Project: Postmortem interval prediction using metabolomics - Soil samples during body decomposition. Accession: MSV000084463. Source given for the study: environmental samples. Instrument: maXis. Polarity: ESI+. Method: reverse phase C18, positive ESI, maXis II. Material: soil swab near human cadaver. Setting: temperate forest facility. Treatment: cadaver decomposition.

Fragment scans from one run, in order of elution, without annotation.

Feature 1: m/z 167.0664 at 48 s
No., m/e, Abund
1, 167.0680, 999
2, 105.0200, 100
3, 124.0911, 76
4, 162.0016, 69
5, 84.9548, 68
6, 127.0767, 68
7, 85.0698, 64
8, 149.0621, 46

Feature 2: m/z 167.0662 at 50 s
No., m/e, Abund
1, 167.0671, 999
2, 162.0056, 161
3, 107.0481, 141
4, 109.0311, 134
5, 140.0602, 74
6, 108.0447, 34

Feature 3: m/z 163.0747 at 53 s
No., m/e, Abund
1, 105.0350, 999
2, 145.0934, 353
3, 127.0717, 270
4, 106.0271, 247
5, 88.0792, 235

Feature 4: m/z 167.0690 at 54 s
No., m/e, Abund
1, 167.0687, 999
2, 162.0077, 313
3, 105.0335, 253
4, 149.0536, 193
5, 143.9989, 176
6, 125.9790, 166
7, 138.0506, 103

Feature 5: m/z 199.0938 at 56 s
No., m/e, Abund
1, 199.0958, 999
2, 181.0817, 280
3, 154.0614, 249
4, 116.0202, 218
5, 115.0527, 154
6, 95.0501, 151
7, 139.0783, 101
8, 175.1223, 101
9, 155.0680, 74

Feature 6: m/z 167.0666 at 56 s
No., m/e, Abund
1, 167.0697, 999
2, 121.0943, 278
3, 162.0015, 278
4, 84.9622, 245
5, 150.0639, 219
6, 123.1151, 211
7, 143.9940, 173
8, 125.9779, 51

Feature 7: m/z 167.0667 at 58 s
No., m/e, Abund
1, 125.9465, 999
2, 84.9620, 963
3, 105.0349, 843
4, 105.0209, 734
5, 126.0619, 722
6, 124.0870, 626
7, 162.0108, 626
8, 148.9685, 530
9, 121.0664, 421

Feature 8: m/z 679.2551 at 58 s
No., m/e, Abund
1, 365.1317, 999
2, 337.1045, 652
3, 366.1354, 363
4, 338.1121, 144
5, 366.0685, 79
6, 367.1429, 47
7, 228.2059, 40
8, 337.0131, 34
9, 243.0873, 29
10, 364.7133, 29
11, 216.0225, 27
12, 364.9514, 26
13, 554.9664, 26
14, 163.0717, 26

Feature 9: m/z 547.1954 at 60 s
No., m/e, Abund
1, 337.1037, 999
2, 233.0779, 190
3, 338.1079, 108
4, 365.1408, 94
5, 339.0937, 35
6, 336.2482, 28
7, 261.0955, 27
8, 282.9994, 26
9, 337.9750, 26
10, 337.0069, 23
11, 338.0363, 23
12, 133.9756, 22
13, 196.9857, 21

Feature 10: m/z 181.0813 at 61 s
No., m/e, Abund
1, 181.0803, 999
2, 163.1478, 247
3, 137.0570, 157
4, 148.9749, 157
5, 84.9562, 153
6, 177.9845, 146
7, 158.9724, 79
8, 141.9564, 49

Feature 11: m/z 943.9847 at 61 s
No., m/e, Abund
1, 942.0008, 999
2, 209.0857, 779
3, 507.1002, 779
4, 906.3045, 762
5, 276.9987, 728
6, 339.1104, 694
7, 476.9319, 694
8, 640.4341, 694
9, 370.9868, 660
10, 233.0880, 593
11, 754.2717, 593
12, 657.9154, 559
13, 595.1404, 508
14, 424.9614, 423

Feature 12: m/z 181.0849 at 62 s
No., m/e, Abund
1, 181.0827, 999
2, 149.9929, 111
3, 158.9831, 109
4, 97.9970, 96
5, 177.9870, 83
6, 137.0673, 80
7, 151.0790, 78
8, 159.9735, 60
9, 141.9530, 31
10, 125.9718, 21

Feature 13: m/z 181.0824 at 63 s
No., m/e, Abund
1, 181.0835, 999
2, 170.0781, 116
3, 130.9966, 96
4, 157.9697, 94
5, 141.9632, 87
6, 145.0213, 85
7, 177.9762, 81
8, 159.9695, 51

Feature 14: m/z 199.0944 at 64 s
No., m/e, Abund
1, 199.0955, 999
2, 106.0404, 159
3, 181.0505, 156
4, 123.0419, 143
5, 181.1487, 135
6, 165.0940, 132
7, 139.0385, 130

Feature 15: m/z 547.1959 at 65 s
No., m/e, Abund
1, 337.1033, 999
2, 338.1082, 240
3, 233.0768, 138
4, 338.0769, 89
5, 337.0377, 78
6, 365.1328, 66
7, 366.1005, 62
8, 339.1192, 61
9, 335.9596, 49
10, 336.8888, 41
11, 485.3062, 38
12, 211.1004, 36
13, 337.2463, 35
14, 284.0566, 34

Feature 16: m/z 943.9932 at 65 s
No., m/e, Abund
1, 943.9936, 999
2, 712.8545, 129
3, 315.8997, 81
4, 317.1356, 81
5, 852.9040, 79
6, 580.9288, 68
7, 388.8783, 65
8, 692.8999, 65
9, 494.0396, 55
10, 902.9573, 52
11, 731.0547, 44
12, 517.1215, 39

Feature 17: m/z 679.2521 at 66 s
No., m/e, Abund
1, 365.1321, 999
2, 337.1011, 541
3, 366.1404, 164
4, 338.0994, 162
5, 365.0876, 129
6, 366.0422, 33
7, 337.0359, 32
8, 367.1379, 31
9, 157.0907, 28
10, 337.0025, 27
11, 355.0830, 21
12, 283.0276, 21

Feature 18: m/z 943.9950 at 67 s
No., m/e, Abund
1, 943.9916, 999
2, 342.8896, 104
3, 238.9567, 94
4, 482.0659, 85
5, 480.4925, 83
6, 637.2714, 73
7, 337.0895, 71
8, 729.9658, 69
9, 921.9264, 67
10, 260.7339, 58
11, 490.4922, 35
12, 583.8769, 31

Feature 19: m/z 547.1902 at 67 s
No., m/e, Abund
1, 337.1046, 999
2, 338.0896, 116
3, 233.0723, 111
4, 339.0971, 46
5, 337.0235, 43
6, 488.3026, 40
7, 339.1185, 32
8, 227.0349, 28
9, 247.9170, 28
10, 365.1213, 27
11, 500.1422, 27
12, 338.0369, 26
13, 527.2808, 26
14, 234.0541, 26

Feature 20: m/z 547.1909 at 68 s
No., m/e, Abund
1, 337.1033, 999
2, 233.0739, 190
3, 338.1076, 146
4, 365.1361, 75
5, 339.0899, 55
6, 365.0981, 39
7, 336.9952, 37
8, 340.2259, 35
9, 415.0001, 35
10, 115.9538, 32
11, 271.7234, 32
12, 212.9871, 31
13, 233.0145, 28
14, 291.1590, 27

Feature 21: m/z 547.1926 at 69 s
No., m/e, Abund
1, 337.1049, 999
2, 338.1018, 174
3, 233.0801, 155
4, 337.0371, 131
5, 338.0757, 127
6, 234.0799, 36
7, 365.1284, 36
8, 339.1124, 35
9, 223.0851, 34
10, 337.9721, 30
11, 273.0624, 26
12, 409.0439, 26
13, 336.8409, 24
14, 338.0280, 23

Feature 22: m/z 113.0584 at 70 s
No., m/e, Abund
1, 113.0622, 999
2, 85.0573, 184
3, 110.9865, 60

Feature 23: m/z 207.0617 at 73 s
No., m/e, Abund
1, 105.0303, 999
2, 173.0888, 490
3, 197.2282, 214
4, 197.1456, 173

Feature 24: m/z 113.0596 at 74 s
No., m/e, Abund
1, 113.0603, 999
2, 113.0459, 328
3, 113.0983, 192

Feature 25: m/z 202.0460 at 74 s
No., m/e, Abund
1, 202.0477, 999
2, 174.0534, 212
3, 179.9984, 206
4, 167.0603, 131
5, 178.9965, 131
6, 183.0545, 119
7, 155.1008, 109

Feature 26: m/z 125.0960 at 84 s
No., m/e, Abund
1, 125.0928, 999
2, 102.9724, 180
3, 110.0838, 137
4, 81.0769, 37

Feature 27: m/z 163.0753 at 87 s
No., m/e, Abund
1, 163.0719, 999
2, 106.0387, 193
3, 105.0291, 125
4, 105.0202, 95

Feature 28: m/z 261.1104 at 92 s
No., m/e, Abund
1, 261.1071, 999
2, 237.0824, 71
3, 252.9438, 43
4, 239.0359, 40

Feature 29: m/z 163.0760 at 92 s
No., m/e, Abund
1, 163.0724, 999
2, 105.0366, 310

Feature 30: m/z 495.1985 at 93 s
No., m/e, Abund
1, 337.1015, 999
2, 338.1064, 286
3, 339.1083, 116
4, 231.0094, 60
5, 365.1078, 56
6, 247.0502, 55
7, 337.0249, 55
8, 333.1674, 50
9, 349.1645, 44
10, 240.0867, 42
11, 285.0395, 42
12, 283.1106, 40
13, 337.2350, 36
14, 336.0587, 28

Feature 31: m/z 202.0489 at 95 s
No., m/e, Abund
1, 202.0507, 999
2, 140.1375, 237
3, 91.0296, 228
4, 165.0575, 228
5, 169.0664, 195
6, 133.1049, 190

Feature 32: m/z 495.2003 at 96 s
No., m/e, Abund
1, 337.1046, 999
2, 338.1075, 270
3, 337.0602, 199
4, 336.9898, 43
5, 178.0766, 40
6, 249.0690, 39
7, 369.1850, 38
8, 358.2256, 37
9, 232.0232, 37
10, 470.3840, 35
11, 183.0773, 34
12, 215.0315, 33
13, 339.1147, 30
14, 267.1436, 30

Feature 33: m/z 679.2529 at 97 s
No., m/e, Abund
1, 365.1369, 999
2, 337.1049, 453
3, 366.1404, 197
4, 338.1071, 157
5, 337.0477, 60
6, 365.0445, 42
7, 336.9906, 32
8, 367.1225, 24
9, 232.9622, 21
10, 368.1406, 21

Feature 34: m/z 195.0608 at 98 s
No., m/e, Abund
1, 195.0637, 999
2, 160.9882, 249

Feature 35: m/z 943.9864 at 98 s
No., m/e, Abund
1, 943.9946, 999
2, 338.0876, 122
3, 321.9337, 104
4, 413.1353, 95
5, 326.9454, 93
6, 474.8673, 85
7, 513.4987, 80
8, 377.1591, 79
9, 583.9790, 77
10, 561.0601, 74
11, 630.1370, 72
12, 168.9813, 71
13, 657.6595, 66
14, 533.0067, 59

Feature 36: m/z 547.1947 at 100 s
No., m/e, Abund
1, 337.1062, 999
2, 338.1067, 210
3, 233.0727, 176
4, 233.0296, 88
5, 434.1151, 61
6, 337.0127, 41
7, 149.0485, 40
8, 271.1086, 35
9, 285.1051, 35
10, 336.9840, 35
11, 336.9175, 34
12, 279.0206, 34
13, 387.2281, 33
14, 283.0544, 32

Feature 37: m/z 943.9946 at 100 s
No., m/e, Abund
1, 943.9970, 999
2, 941.0019, 131
3, 337.0910, 129
4, 633.0905, 117
5, 558.2712, 108
6, 769.9525, 106
7, 769.9875, 101
8, 755.0717, 98
9, 521.1967, 96
10, 401.0817, 94
11, 271.0940, 82
12, 489.1506, 82
13, 902.0221, 82
14, 902.8587, 75

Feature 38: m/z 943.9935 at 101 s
No., m/e, Abund
1, 943.9854, 999
2, 789.9835, 176
3, 461.9734, 169
4, 559.1185, 128
5, 481.8627, 125
6, 374.9639, 123
7, 366.0111, 116
8, 520.9454, 106
9, 585.1415, 106
10, 288.0364, 104
11, 215.0240, 91
12, 505.1578, 91
13, 521.0876, 91
14, 301.1374, 79

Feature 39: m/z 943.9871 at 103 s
No., m/e, Abund
1, 943.9974, 999
2, 652.9425, 114
3, 927.7457, 93
4, 560.0887, 86
5, 902.9292, 82
6, 296.2851, 76
7, 642.9953, 73
8, 850.8692, 71
9, 868.9550, 69
10, 781.2128, 56
11, 902.0122, 56
12, 525.1915, 52
13, 903.0098, 50
14, 936.8937, 41

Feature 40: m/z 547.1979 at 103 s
No., m/e, Abund
1, 337.1027, 999
2, 338.1082, 229
3, 233.0776, 150
4, 339.1171, 64
5, 337.0155, 38
6, 381.0920, 35
7, 338.0630, 31
8, 336.9863, 27
9, 167.1088, 24
10, 407.0700, 24
11, 379.1920, 23
12, 347.1414, 22
13, 365.1339, 22
14, 545.1635, 22

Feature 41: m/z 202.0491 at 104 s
No., m/e, Abund
1, 202.0503, 999
2, 177.9767, 225
3, 173.9547, 217
4, 188.1229, 206
5, 174.0568, 183
6, 141.0143, 168
7, 173.0052, 164
8, 85.1012, 156
9, 185.0778, 50

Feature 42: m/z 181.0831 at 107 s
No., m/e, Abund
1, 181.0852, 999
2, 159.9649, 105
3, 165.0653, 93
4, 169.0265, 72
5, 123.0882, 65
6, 175.9634, 54
7, 112.9535, 51
8, 131.9762, 49
9, 141.9499, 32

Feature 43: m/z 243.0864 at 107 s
No., m/e, Abund
1, 243.0842, 999
2, 181.0524, 586
3, 123.0489, 316
4, 197.0830, 264
5, 155.0675, 230
6, 225.0577, 230
7, 148.0125, 181
8, 183.0595, 169
9, 181.0299, 164
10, 193.0483, 155
11, 232.0112, 152
12, 111.0791, 132
13, 155.0396, 121
14, 239.0443, 121

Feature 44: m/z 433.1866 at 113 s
No., m/e, Abund
1, 233.0786, 999
2, 223.0916, 303
3, 234.0879, 282
4, 235.0938, 95
5, 255.0974, 93
6, 291.0847, 87
7, 238.9656, 79
8, 225.0958, 76
9, 374.0192, 66
10, 267.0468, 64
11, 275.0647, 63
12, 234.0475, 62
13, 234.1630, 60
14, 340.9938, 58

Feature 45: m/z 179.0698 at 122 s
No., m/e, Abund
1, 97.0247, 999
2, 150.0099, 786
3, 139.9684, 746
4, 161.0523, 666

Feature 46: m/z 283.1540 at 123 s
No., m/e, Abund
1, 265.2569, 999
2, 265.1481, 627
3, 95.0846, 335
4, 185.1628, 326
5, 125.0605, 280
6, 253.1006, 280
7, 175.1378, 267
8, 133.0775, 258
9, 147.1017, 258
10, 241.1623, 250
11, 171.1304, 237
12, 191.1878, 233
13, 249.1043, 207
14, 268.1650, 207

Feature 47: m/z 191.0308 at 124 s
No., m/e, Abund
1, 173.1186, 999
2, 141.0851, 981
3, 167.9732, 678
4, 97.0447, 250

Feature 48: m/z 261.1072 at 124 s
No., m/e, Abund
1, 261.1055, 999
2, 187.0770, 94
3, 233.0173, 91
4, 243.0354, 86
5, 209.0915, 80
6, 210.9924, 79
7, 217.1274, 76
8, 227.9993, 76
9, 146.0314, 66
10, 201.0019, 60
11, 211.0593, 57
12, 216.1323, 51
13, 203.7947, 22

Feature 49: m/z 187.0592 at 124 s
No., m/e, Abund
1, 155.0358, 999
2, 187.0594, 472
3, 127.0357, 320
4, 169.0730, 169
5, 97.0696, 157
6, 123.0382, 141
7, 167.0687, 108
8, 170.1452, 103
9, 99.0877, 101
10, 163.1045, 94
11, 151.0685, 85
12, 171.0869, 80
13, 123.0591, 75
14, 169.0927, 49

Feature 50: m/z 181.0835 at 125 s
No., m/e, Abund
1, 181.0827, 999
2, 175.0597, 212
3, 165.0912, 162
4, 109.1064, 134
5, 123.0776, 109
6, 95.0816, 96
7, 147.0810, 91
8, 159.9430, 91
9, 97.0074, 50

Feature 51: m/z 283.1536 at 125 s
No., m/e, Abund
1, 283.1550, 999
2, 133.0863, 481
3, 265.2581, 436
4, 165.0763, 325
5, 185.1502, 300
6, 177.1106, 288
7, 259.0485, 251
8, 265.0998, 243
9, 177.1350, 238
10, 225.0319, 234
11, 267.1563, 234
12, 204.1058, 226
13, 267.0767, 226
14, 143.1032, 222

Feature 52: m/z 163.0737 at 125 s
No., m/e, Abund
1, 163.0725, 999
2, 105.0305, 515

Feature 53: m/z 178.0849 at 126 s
No., m/e, Abund
1, 178.0868, 999
2, 119.0787, 145
3, 160.0736, 141
4, 133.0891, 117
5, 143.0679, 107
6, 158.0619, 104
7, 150.0027, 80
8, 109.0527, 67
9, 132.0135, 62
10, 160.1905, 18

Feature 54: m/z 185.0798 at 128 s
No., m/e, Abund
1, 185.0778, 999
2, 170.0573, 188
3, 153.0511, 182
4, 169.0833, 166
5, 161.9727, 145
6, 138.0296, 120
7, 154.0607, 120
8, 114.9651, 110
9, 151.1091, 110
10, 167.1096, 99
11, 117.0592, 93
12, 168.0539, 89
13, 97.9897, 75

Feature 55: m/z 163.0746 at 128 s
No., m/e, Abund
1, 163.0712, 999
2, 105.0293, 590
3, 157.0237, 198
4, 122.0253, 192

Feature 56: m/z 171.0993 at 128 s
No., m/e, Abund
1, 171.0981, 999
2, 153.0808, 152
3, 125.0924, 120
4, 161.9853, 71
5, 107.0783, 47

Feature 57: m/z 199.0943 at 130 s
No., m/e, Abund
1, 181.0788, 999
2, 199.0916, 915
3, 95.0494, 392
4, 139.0806, 335
5, 140.0795, 296
6, 153.0798, 254
7, 180.0698, 206
8, 135.0656, 197
9, 146.9578, 185
10, 111.0456, 174
11, 138.0688, 159
12, 197.0013, 123
13, 111.0751, 111
14, 157.0002, 105

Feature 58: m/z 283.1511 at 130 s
No., m/e, Abund
1, 283.1485, 999
2, 265.1264, 277
3, 281.1420, 173
4, 143.1079, 163
5, 171.1360, 145
6, 99.0791, 138
7, 125.1311, 136
8, 263.2419, 129
9, 115.1078, 121
10, 205.1893, 118
11, 248.2446, 114
12, 170.0497, 99
13, 223.9895, 99
14, 266.2380, 99

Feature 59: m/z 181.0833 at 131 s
No., m/e, Abund
1, 181.0802, 999
2, 159.9692, 215
3, 163.1107, 211
4, 123.0663, 139
5, 121.1003, 110
6, 131.9761, 110
7, 163.0757, 110
8, 137.0595, 78
9, 163.0146, 78
10, 167.8880, 27

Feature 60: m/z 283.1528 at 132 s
No., m/e, Abund
1, 283.1532, 999
2, 281.1164, 421
3, 267.1349, 377
4, 181.1673, 355
5, 184.0750, 351
6, 265.2484, 337
7, 209.0434, 311
8, 213.1850, 282
9, 95.0893, 274
10, 165.0797, 267
11, 209.1149, 252
12, 84.9556, 241
13, 191.1093, 238
14, 265.1430, 238
